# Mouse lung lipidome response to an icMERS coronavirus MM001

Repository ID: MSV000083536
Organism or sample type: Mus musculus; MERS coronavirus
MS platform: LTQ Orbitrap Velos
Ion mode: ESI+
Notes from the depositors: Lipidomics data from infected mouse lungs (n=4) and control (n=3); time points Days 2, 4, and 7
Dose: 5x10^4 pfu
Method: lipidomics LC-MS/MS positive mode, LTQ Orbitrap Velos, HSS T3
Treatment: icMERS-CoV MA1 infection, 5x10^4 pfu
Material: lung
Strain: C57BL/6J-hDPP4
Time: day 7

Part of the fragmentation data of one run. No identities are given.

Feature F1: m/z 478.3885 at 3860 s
(94.0457 25)
(123.1167 33)
(156.1833 27)
(166.1298 26)
(167.9937 100)
(194.1386 31)
(205.0792 31)
(285.8174 32)
(322.2245 28)

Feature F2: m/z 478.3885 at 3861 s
(255.1514 5)
(343.2880 7)
(380.4190 5)
(391.3109 17)
(393.1159 5)
(407.2915 6)
(417.5056 5)
(418.3527 16)
(419.2925 17)
(420.2947 19)
(421.3072 8)
(432.8753 14)
(433.4875 56)
(434.8401 7)
(437.0537 8)
(442.4380 7)
(443.3635 10)
(447.4976 6)
(459.6624 9)
(460.4193 100)
(461.3799 85)
(462.3540 5)

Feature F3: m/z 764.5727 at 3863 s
(102.1277 29)
(184.0731 100)
(185.0768 26)
(186.0775 8)
(623.5031 4)
(640.6004 20)

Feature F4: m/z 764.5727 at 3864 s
(184.0828 20)
(283.1260 8)
(465.4437 8)
(467.5357 7)
(491.5598 14)
(538.7338 10)
(575.8435 9)
(579.7440 29)
(623.8163 46)
(638.6867 6)
(640.7947 42)
(666.7365 7)
(704.0103 7)
(704.8307 23)
(706.7013 17)
(719.8164 21)
(728.9028 13)
(730.0103 13)
(746.6488 100)
(747.8062 44)
(748.8848 8)
(755.8649 14)

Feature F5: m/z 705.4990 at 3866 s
(184.0732 4)
(327.0782 83)
(453.2187 100)
(579.3596 67)
(705.5002 24)

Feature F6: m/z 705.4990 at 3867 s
(453.3364 9)
(579.5070 100)
(580.4672 10)

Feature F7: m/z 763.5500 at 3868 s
(184.0992 100)
(185.1420 15)
(493.7062 8)
(507.4838 12)
(508.3607 7)
(537.7289 17)
(551.6107 7)
(643.8163 9)
(665.7634 13)
(666.9570 13)
(678.4669 7)
(687.8241 7)
(700.7883 7)
(703.7269 28)
(704.6321 7)
(705.9089 17)
(727.8121 14)
(728.9404 8)
(745.0695 29)
(745.8643 74)
(746.7961 44)
(747.7255 21)

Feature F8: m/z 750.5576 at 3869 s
(108.9520 5)
(117.1131 4)
(123.0797 4)
(144.0937 4)
(170.1271 5)
(184.0734 34)
(185.0777 11)
(327.0827 4)
(351.3192 4)
(353.2623 5)
(361.2751 7)
(413.0856 4)
(451.2885 5)
(453.2188 10)
(494.3959 4)
(579.3608 44)
(626.5767 12)
(633.5096 4)
(663.4319 5)
(701.4944 4)
(705.4995 100)
(746.1492 5)

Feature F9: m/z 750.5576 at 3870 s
(364.3703 7)
(387.3420 3)
(390.3659 8)
(626.7646 11)
(663.5968 7)
(690.8239 3)
(705.6407 100)
(715.8042 4)
(732.1783 4)
(732.9012 16)
(733.8405 9)

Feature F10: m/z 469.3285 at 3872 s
(329.3492 71)
(409.4326 48)
(411.4465 21)
(451.5020 100)
(452.5162 29)

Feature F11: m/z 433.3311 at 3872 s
(98.9843 100)
(149.0231 15)
(208.9528 5)
(210.9494 6)

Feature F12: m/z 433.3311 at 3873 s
(127.1036 71)
(141.1339 65)
(149.1446 14)
(154.1516 7)
(208.9797 4)
(210.9590 10)
(275.1455 100)
(289.2229 81)
(293.2760 27)
(307.2433 28)
(318.9851 11)
(321.0172 61)
(321.9329 9)
(323.0090 56)
(324.0153 7)
(345.2574 5)
(373.2627 10)
(375.3472 5)
(397.4612 5)
(415.4052 48)
(416.3201 29)
(424.0919 3)

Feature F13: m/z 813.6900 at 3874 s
(184.0863 100)
(184.9137 3)
(511.4824 3)
(512.5715 6)
(628.7837 7)
(753.7494 3)
(754.7585 5)
(778.8408 6)
(795.8271 54)

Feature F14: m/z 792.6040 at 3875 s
(95.0850 4)
(109.1010 6)
(149.0170 5)
(178.2149 4)
(184.0732 100)
(185.0765 9)
(215.0758 4)
(246.7648 3)
(264.2686 7)
(417.6554 4)
(467.9680 3)
(493.3884 6)
(523.9839 3)
(539.0135 4)
(552.1854 4)
(555.5612 4)
(603.5373 4)
(651.5258 6)

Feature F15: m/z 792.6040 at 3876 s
(184.1161 7)
(264.2491 11)
(491.4376 9)
(493.5157 94)
(521.6029 6)
(536.6399 17)
(603.6108 29)
(607.6112 22)
(612.6659 6)
(651.6382 100)
(658.6600 6)
(705.5756 19)
(732.6838 18)
(733.6191 8)
(734.8193 12)
(749.3480 11)
(756.7906 7)
(757.6387 8)
(762.6436 27)
(774.7395 84)
(775.8461 27)
(783.8223 10)

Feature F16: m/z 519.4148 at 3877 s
(255.2115 3)
(313.2214 3)
(361.2860 3)
(407.3703 4)
(435.4976 3)
(443.3188 5)
(459.3293 7)
(461.4196 5)
(469.5610 16)
(475.4483 4)
(483.5800 21)
(501.5148 100)
(502.4373 9)
(510.2372 3)
(511.0830 4)

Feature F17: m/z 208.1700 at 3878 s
(81.1060 4)
(116.0723 7)
(121.1134 6)
(148.0781 20)
(149.1374 13)
(152.0214 5)
(162.1624 4)
(163.0697 8)
(164.0180 6)
(166.1497 100)
(166.9849 29)
(176.1846 6)
(181.2199 5)
(190.2286 75)
(191.0598 54)
(191.9978 7)

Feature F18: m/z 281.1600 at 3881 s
(149.0849 8)
(150.0105 11)
(150.9826 11)
(205.0796 25)
(206.0985 45)
(207.1014 100)
(221.2233 12)
(235.2642 5)
(245.1891 8)
(253.1843 4)
(263.2223 45)
(264.1993 9)

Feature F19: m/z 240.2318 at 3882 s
(137.1464 4)
(152.1528 14)
(177.2008 3)
(180.1918 100)
(181.1488 42)
(182.0890 30)
(183.1768 7)
(195.1606 5)
(198.1732 16)
(204.2003 9)

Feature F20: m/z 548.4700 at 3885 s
(211.2040 3)
(305.3021 4)
(306.2296 6)
(433.4359 3)
(436.2954 7)
(446.4832 3)
(460.9786 3)
(463.4594 3)
(471.8315 4)
(474.4424 6)
(488.5392 7)
(489.5002 8)
(490.4762 8)
(497.6071 6)
(498.6925 23)
(499.7672 9)
(512.5814 12)
(513.5182 8)
(530.5899 100)
(531.5327 68)
(539.8774 4)

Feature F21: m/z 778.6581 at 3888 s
(146.9817 19)
(654.6153 100)

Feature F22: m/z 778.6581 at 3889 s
(392.4623 4)
(654.8041 100)
(655.8354 14)
(731.7152 6)
(742.8488 6)
(743.7812 96)
(760.8225 21)
(761.7233 26)

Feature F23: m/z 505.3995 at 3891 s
(135.1123 5)
(225.2226 3)
(241.2694 4)
(253.0956 6)
(369.3854 4)
(375.8425 3)
(379.4230 10)
(381.4574 5)
(391.3488 3)
(393.8177 4)
(413.4341 4)
(417.6854 4)
(427.4936 5)
(445.5137 8)
(447.4355 13)
(449.5497 4)
(455.5516 6)
(469.6898 13)
(474.1594 3)
(487.5110 100)
(488.3560 15)
(497.2425 7)

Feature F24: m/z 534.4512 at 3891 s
(437.5076 3)
(447.5406 9)
(449.8085 3)
(461.5293 4)
(468.6754 3)
(476.7371 4)
(479.2288 3)
(483.7207 4)
(484.6938 10)
(488.5155 3)
(499.5352 4)
(516.6165 100)
(517.6060 34)
(526.1119 3)

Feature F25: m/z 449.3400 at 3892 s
(102.1356 40)
(120.0664 39)
(149.0238 85)
(150.0261 100)
(176.8156 40)
(357.8293 40)
(371.0505 45)

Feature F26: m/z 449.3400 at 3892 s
(141.1230 90)
(143.1415 33)
(149.0646 8)
(168.1542 8)
(173.0749 6)
(175.1927 7)
(234.2739 8)
(289.1404 36)
(290.1797 100)
(291.1537 92)
(307.2929 6)
(308.3422 24)
(309.2676 34)
(335.2544 8)
(379.4614 6)
(389.2698 9)
(391.3083 14)
(407.2159 6)
(413.4291 13)
(431.4818 87)
(432.2329 6)
(433.0761 9)

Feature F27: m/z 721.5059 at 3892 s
(106.9529 3)
(184.0733 100)
(185.0770 6)
(327.0787 5)
(328.0825 4)
(453.2172 5)
(454.2202 10)
(467.2312 3)
(468.2332 3)
(579.3665 3)
(580.3622 12)
(581.3612 4)
(593.3643 5)
(594.3769 22)
(595.3840 7)
(605.3657 3)

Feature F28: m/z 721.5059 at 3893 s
(184.0719 47)
(185.1152 7)
(437.4153 8)
(547.6316 7)
(579.5853 27)
(580.4914 61)
(581.4624 19)
(593.4432 24)
(594.4883 86)
(595.4017 48)
(606.7543 24)
(623.6766 18)
(633.5789 10)
(645.3832 7)
(661.5570 55)
(662.6265 14)
(663.7283 29)
(675.8741 8)
(685.5442 11)
(702.7333 32)
(703.6909 100)
(704.6823 50)

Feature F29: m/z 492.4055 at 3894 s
(95.0854 47)
(97.1012 59)
(109.1014 54)
(140.9948 25)
(157.8508 30)
(173.0852 29)
(175.1119 80)
(270.2430 100)
(274.7196 31)
(286.0262 31)
(312.0117 33)
(320.2214 29)
(427.8663 34)

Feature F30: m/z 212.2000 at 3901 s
(98.1110 4)
(114.0451 3)
(123.0961 7)
(141.1754 14)
(152.1286 100)
(153.0043 16)
(154.0397 10)
(155.1800 6)
(167.2188 8)
(170.1999 11)
(194.1713 53)
(195.1104 26)

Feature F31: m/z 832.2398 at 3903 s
(149.0448 37)
(167.0553 9)
(221.0840 41)
(225.0426 19)
(239.0945 21)
(266.9982 4)
(281.0510 34)
(285.0096 25)
(299.0616 47)
(341.0177 16)
(344.9762 10)
(355.0697 100)
(359.0280 25)
(400.9846 9)
(415.0366 22)
(418.9955 6)
(429.0879 5)

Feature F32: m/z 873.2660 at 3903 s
(211.9741 7)
(309.1222 6)
(577.8888 10)
(589.6679 9)
(599.6927 35)
(603.6296 6)
(616.6476 10)
(676.3348 6)
(688.8965 8)
(701.7130 6)
(778.7048 6)
(799.0201 6)
(799.6212 9)
(810.8195 6)
(812.9785 28)
(813.7136 23)
(829.5138 10)
(838.0150 14)
(843.9139 6)
(855.0764 100)
(855.9791 85)
(856.9178 8)

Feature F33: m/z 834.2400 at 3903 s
(149.0447 61)
(221.0839 67)
(222.0839 16)
(223.0806 15)
(225.0427 26)
(239.0942 32)
(281.0508 41)
(283.0483 15)
(285.0092 27)
(287.0070 14)
(299.0616 51)
(300.0613 16)
(301.0586 22)
(341.0172 18)
(355.0694 100)
(356.0706 49)
(357.0674 72)
(359.0291 22)
(361.0258 16)
(415.0365 17)
(416.0368 16)
(417.0347 17)

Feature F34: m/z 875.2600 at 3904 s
(493.4639 20)
(536.7113 24)
(555.7255 18)
(597.9435 19)
(601.7179 55)
(637.4572 25)
(735.7505 28)
(771.7698 26)
(787.8992 24)
(812.7709 27)
(814.2067 22)
(815.1752 46)
(815.8192 51)
(816.9823 70)
(817.6682 19)
(833.9165 42)
(839.1007 34)
(840.2885 29)
(857.1285 100)
(858.0311 88)
(858.7837 26)
(864.0618 23)

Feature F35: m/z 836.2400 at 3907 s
(149.0449 63)
(151.0418 18)
(221.0838 45)
(222.0848 24)
(223.0800 37)
(225.0424 27)
(239.0950 26)
(281.0508 24)
(283.0484 32)
(285.0090 21)
(287.0070 18)
(299.0620 36)
(300.0630 27)
(301.0592 43)
(343.0162 20)
(355.0710 52)
(356.0707 46)
(357.0674 100)
(358.0668 27)
(359.0526 22)
(361.0264 31)
(652.5987 29)

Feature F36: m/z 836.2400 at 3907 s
(269.0655 7)
(281.1756 16)
(282.1624 7)
(283.1242 19)
(284.2082 6)
(355.1240 56)
(356.1571 47)
(357.1558 100)
(358.1742 44)
(359.1823 26)
(430.4533 6)
(431.1718 12)
(432.2088 6)
(504.2831 7)
(505.2733 20)
(506.3610 8)
(507.2603 12)
(651.7117 10)
(776.8087 43)
(777.8416 25)
(818.1218 6)
(819.2701 20)

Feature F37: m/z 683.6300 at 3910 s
(341.0608 14)
(355.0776 19)
(383.3920 12)
(384.3747 15)
(409.3486 9)
(410.4391 8)
(429.1390 100)
(577.5951 4)
(578.6323 27)
(623.5358 5)
(625.6606 6)
(647.7964 4)
(665.7448 32)
(666.6907 18)

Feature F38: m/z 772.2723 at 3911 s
(147.0657 5)
(149.0449 72)
(167.0554 16)
(184.0732 5)
(207.0319 7)
(209.0113 5)
(221.0842 100)
(225.0428 93)
(227.0221 5)
(239.0947 52)
(281.0512 35)
(285.0099 8)
(295.1032 8)
(299.0618 47)
(355.0699 7)
(359.0283 3)

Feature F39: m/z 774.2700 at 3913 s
(149.0448 73)
(151.0417 10)
(167.0552 17)
(184.0732 15)
(221.0841 100)
(222.0843 24)
(223.0804 26)
(225.0427 77)
(226.0429 17)
(227.0387 21)
(239.0947 53)
(240.0950 12)
(241.0917 11)
(281.0509 27)
(282.0516 9)
(283.0485 13)
(295.1031 21)
(296.1039 9)
(297.1009 9)
(299.0617 36)
(300.0620 18)
(301.0587 15)

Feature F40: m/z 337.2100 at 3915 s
(183.1821 4)
(205.2350 5)
(223.2690 4)
(225.2491 4)
(227.2433 5)
(235.2274 4)
(237.2931 9)
(249.2661 5)
(259.2047 5)
(263.2533 8)
(275.3126 5)
(277.2791 52)
(278.1577 6)
(279.2845 11)
(281.3174 9)
(291.2773 17)
(293.3524 4)
(295.3386 27)
(301.3355 20)
(307.3753 5)
(319.3068 100)
(320.3197 12)

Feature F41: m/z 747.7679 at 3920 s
(95.0858 3)
(97.1012 4)
(109.1010 4)
(133.0860 4)
(184.0731 100)
(185.0770 11)
(341.3090 3)
(345.1765 20)
(346.1756 3)
(347.1931 16)
(365.2019 8)
(403.2169 4)
(407.2211 13)
(421.2286 13)
(463.2150 4)
(607.5642 13)
(649.5101 3)
(691.5598 3)
(747.7662 19)

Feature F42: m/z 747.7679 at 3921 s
(184.0447 9)
(363.2617 4)
(407.2164 12)
(421.3787 11)
(463.4556 4)
(469.3687 7)
(606.8037 9)
(607.6793 34)
(649.6489 15)
(650.5223 6)
(673.7164 3)
(687.5546 28)
(688.6511 9)
(689.6000 5)
(691.7534 4)
(692.7906 3)
(704.8220 19)
(705.6603 3)
(711.9070 5)
(729.7063 60)
(730.7097 18)
(747.7737 100)

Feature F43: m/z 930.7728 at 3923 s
(425.3957 3)
(603.6704 24)
(631.5566 100)
(843.0878 5)
(870.6942 11)
(871.5969 4)
(872.8733 9)
(877.8331 3)
(887.8949 3)
(894.7795 6)
(895.8479 24)
(896.8748 3)
(901.0573 5)
(912.1733 10)
(913.0688 55)
(913.9001 38)

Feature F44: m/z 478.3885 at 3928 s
(295.2946 7)
(347.7504 7)
(359.1648 6)
(390.3971 7)
(391.4733 26)
(393.3177 6)
(405.0970 7)
(415.1660 8)
(418.3125 21)
(419.3702 20)
(420.4281 26)
(423.1643 8)
(433.4087 73)
(434.4557 8)
(437.3125 10)
(442.6921 17)
(443.3860 13)
(449.4605 9)
(460.4560 100)
(461.4984 80)
(462.5311 6)
(469.7883 7)

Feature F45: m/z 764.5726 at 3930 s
(184.0469 11)
(491.4973 12)
(493.5400 11)
(575.5162 8)
(579.6849 10)
(623.7653 37)
(640.7631 9)
(666.8387 9)
(704.0283 9)
(704.8821 16)
(706.7150 16)
(708.8030 11)
(719.5618 100)
(721.7092 8)
(728.7231 11)
(729.8573 18)
(735.8073 8)
(736.7760 16)
(746.1240 18)
(746.7892 47)
(747.7383 43)
(748.5568 18)

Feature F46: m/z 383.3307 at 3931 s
(135.1608 4)
(137.1745 5)
(157.0965 6)
(163.1246 8)
(175.1570 6)
(183.1074 5)
(215.2291 7)
(239.2650 4)
(247.2866 22)
(251.2401 4)
(255.1694 5)
(295.3481 11)
(301.3077 5)
(309.1669 5)
(323.2620 31)
(324.3157 6)
(325.2029 16)
(327.1353 98)
(328.1341 20)
(347.3252 7)
(365.2878 100)
(366.2532 23)

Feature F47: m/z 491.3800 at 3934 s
(137.1459 4)
(267.1893 4)
(271.2133 4)
(305.1537 5)
(379.4133 4)
(397.2155 4)
(403.2722 9)
(429.3636 4)
(431.3744 14)
(432.3514 4)
(433.4073 12)
(435.4580 9)
(445.5026 6)
(449.4855 11)
(473.4820 100)
(474.4763 24)
(482.3579 4)
(483.2548 9)

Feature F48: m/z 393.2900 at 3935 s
(114.1257 16)
(149.0237 50)
(149.9919 40)
(151.1125 35)
(155.0140 6)
(167.1228 8)
(168.0347 8)
(169.1034 9)
(193.2229 8)
(239.2811 12)
(262.0873 16)
(263.1799 9)
(279.3409 10)
(280.1836 39)
(281.2250 77)
(333.2289 19)
(334.1806 7)
(335.2493 19)
(357.3580 8)
(375.3564 100)
(376.3755 23)
(384.7857 9)

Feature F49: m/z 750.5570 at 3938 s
(341.3765 7)
(361.2924 10)
(364.2685 25)
(387.3935 9)
(390.4114 19)
(451.4385 9)
(608.6016 16)
(609.6294 10)
(624.6029 30)
(626.7404 12)
(663.6417 25)
(665.6550 11)
(689.5931 9)
(690.5563 31)
(692.3401 10)
(694.0094 8)
(694.7416 32)
(705.8944 13)
(707.6885 15)
(715.8689 12)
(732.5500 100)
(733.6986 35)

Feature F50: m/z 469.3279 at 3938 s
(171.0056 1)
(329.1724 7)
(469.3286 100)

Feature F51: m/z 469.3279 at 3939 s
(329.2910 58)
(409.4041 44)
(450.7295 16)
(451.4505 100)
(452.4542 35)

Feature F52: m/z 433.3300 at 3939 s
(98.9842 100)
(149.0231 23)
(208.9528 10)
(210.9497 9)

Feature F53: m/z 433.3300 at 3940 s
(99.1263 12)
(127.0565 53)
(141.0709 58)
(148.9951 13)
(154.1423 8)
(209.0618 7)
(211.0043 11)
(275.1116 82)
(289.0997 100)
(293.1362 27)
(307.2725 18)
(318.9749 12)
(320.9250 76)
(322.1649 6)
(322.9415 54)
(373.2330 9)
(375.3212 8)
(387.4690 7)
(392.1923 3)
(397.3125 8)
(415.3442 48)
(416.4018 29)

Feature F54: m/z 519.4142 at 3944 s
(267.3091 3)
(277.3028 3)
(313.3018 3)
(407.2565 6)
(423.4981 4)
(435.5270 4)
(443.4182 3)
(445.4773 4)
(459.3570 9)
(461.3860 12)
(473.5773 4)
(477.5302 3)
(483.5362 14)
(484.4076 4)
(501.5589 100)
(502.5521 10)
(510.7300 10)

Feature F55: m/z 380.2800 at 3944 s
(97.0026 64)
(98.1049 61)
(106.9108 63)
(113.0598 68)
(131.8905 56)
(133.0122 80)
(153.8930 62)
(172.8060 66)
(219.2471 66)
(219.2659 65)
(243.0119 78)
(316.2211 100)
(362.1946 82)

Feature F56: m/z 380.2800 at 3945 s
(209.2587 6)
(222.2467 7)
(230.2009 6)
(243.9489 7)
(251.2677 8)
(293.2868 7)
(302.2840 5)
(306.3792 5)
(320.2697 22)
(321.2032 29)
(322.2343 16)
(323.1439 8)
(324.4030 6)
(326.6630 6)
(334.3542 9)
(336.3784 7)
(338.3630 10)
(339.2257 5)
(345.2854 8)
(362.2773 100)
(363.3139 78)
(364.3315 15)

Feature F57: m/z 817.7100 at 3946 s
(184.0936 100)
(185.0557 11)
(186.1213 5)
(671.7239 4)
(757.7839 9)
(799.8433 44)
(800.8424 7)

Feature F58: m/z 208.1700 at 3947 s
(101.9597 6)
(118.1303 4)
(138.1395 22)
(147.1532 12)
(154.1222 11)
(163.9942 33)
(165.0129 8)
(167.0758 44)
(190.2105 100)
(191.1850 79)
(192.1172 9)

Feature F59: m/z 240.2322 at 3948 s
(112.1335 6)
(113.0777 4)
(127.1580 12)
(133.0844 5)
(140.1634 7)
(166.1592 5)
(167.2103 7)
(168.2124 9)
(169.1657 10)
(170.1374 5)
(180.1898 88)
(181.0825 40)
(182.1259 27)
(183.1607 12)
(194.1511 7)
(195.1396 9)
(196.0989 5)
(198.2005 10)
(208.2345 5)
(222.2292 100)
(223.1441 39)
(223.8803 7)

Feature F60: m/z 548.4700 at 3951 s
(305.2423 3)
(306.2755 3)
(417.4402 3)
(436.4962 4)
(461.4018 5)
(470.9066 3)
(475.4006 6)
(488.4755 7)
(489.4373 7)
(490.3588 10)
(499.7127 16)
(505.5504 3)
(512.6614 17)
(513.4266 6)
(529.6791 9)
(530.5939 100)
(531.5103 52)
(539.9802 4)

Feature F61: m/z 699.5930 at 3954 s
(269.2459 5)
(357.2821 52)
(375.2832 13)
(429.3518 100)
(612.6663 5)
(639.4816 3)
(641.6747 4)
(681.6266 75)
(682.7103 8)

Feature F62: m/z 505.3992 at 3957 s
(223.0643 6)
(233.2045 5)
(267.2794 6)
(325.2843 8)
(329.2564 5)
(351.3808 7)
(357.2454 5)
(379.3664 5)
(403.4971 5)
(406.4870 5)
(421.3877 9)
(439.5084 6)
(445.4188 16)
(446.3320 9)
(447.4993 9)
(464.2874 6)
(470.5633 8)
(477.3665 6)
(487.5522 100)
(488.4336 22)
(491.1661 5)
(497.2458 32)

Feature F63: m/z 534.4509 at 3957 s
(95.0850 86)
(97.1009 81)
(109.1013 100)
(111.1169 92)
(123.0551 52)
(136.1180 51)
(145.9739 61)
(147.1155 59)
(176.0611 53)
(282.2379 51)
(418.0739 49)
(516.5179 91)
